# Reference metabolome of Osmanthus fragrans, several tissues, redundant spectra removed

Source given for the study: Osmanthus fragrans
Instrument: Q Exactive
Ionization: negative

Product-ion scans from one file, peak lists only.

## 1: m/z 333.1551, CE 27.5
s [33-100%]: [185.1181, 333.1550]
m [8-33%]: [75.0086, 147.0299]
w [0-8%]: [59.0137, 71.0138, 72.9931, 85.0294, 129.0194, 139.1126, 186.1214]

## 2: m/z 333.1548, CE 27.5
s [33-100%]: [185.1180]
m [8-33%]: [73.0293, 333.1551]
w [0-8%]: [59.0137, 71.0137, 87.0087, 101.0244, 103.0400, 139.1128, 186.1214]

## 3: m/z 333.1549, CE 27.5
s [33-100%]: [185.1181]
m [8-33%]: [73.0294, 333.1551]
w [0-8%]: [71.0138, 87.0088, 101.0242, 103.0400, 139.1128, 186.1215]

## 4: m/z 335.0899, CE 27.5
s [33-100%]: [69.6574, 69.6616]
m [8-33%]: [95.3599, 112.4596, 175.7627, 273.4147, 294.2318]

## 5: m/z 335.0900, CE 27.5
s [33-100%]: [70.1734]
m [8-33%]: [69.1413, 86.3175, 89.6766, 105.8343, 145.4549, 158.9950, 170.6487, 279.6570]

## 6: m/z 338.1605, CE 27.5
s [33-100%]: [102.0559, 128.0353, 130.0872, 146.0457, 338.1595]
m [8-33%]: [59.0137, 128.1079, 209.1179, 320.1490]
w [0-8%]: [58.0297, 84.0453, 100.0765, 129.0386, 131.0904, 144.0668, 172.0978, 294.1705]

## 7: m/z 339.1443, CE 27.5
s [33-100%]: [173.0452]
m [8-33%]: [93.0345, 165.0918]
w [0-8%]: [59.0137, 67.0188, 71.0137, 111.0451, 137.0242, 155.0349, 174.0485, 339.1445]

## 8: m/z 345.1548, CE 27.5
s [33-100%]: [173.0452]
m [8-33%]: [93.0345, 171.1025, 345.1549]
w [0-8%]: [59.0137, 67.0188, 71.0137, 72.9929, 81.0345, 87.0086, 99.0450, 111.0450, 137.0244, 153.0919, 155.0349, 161.0455, 174.0484, 183.1024, 197.0815, 221.0967, 327.0869]

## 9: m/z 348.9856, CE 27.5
s [33-100%]: [61.9882, 206.9741]
w [0-8%]: [205.9968, 207.9753]

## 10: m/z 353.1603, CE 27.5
s [33-100%]: [173.0453]
m [8-33%]: [93.0345, 179.1076]
w [0-8%]: [59.0138, 67.0189, 71.0138, 111.0452, 137.0242, 155.0350, 174.0486, 191.0557, 353.1591]

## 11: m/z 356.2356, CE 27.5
s [33-100%]: [59.0137, 61.9881, 71.9213, 78.9280, 83.0139, 198.8022, 320.1193, 321.2434, 327.1182]

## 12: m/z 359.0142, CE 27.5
s [33-100%]: [59.0137, 217.0026]
m [8-33%]: [174.9923, 201.0253, 359.0143]
w [0-8%]: [71.0137, 72.9930, 89.0243, 132.9819, 157.0356, 202.0269, 218.0054, 274.9958, 299.1124, 317.0054]
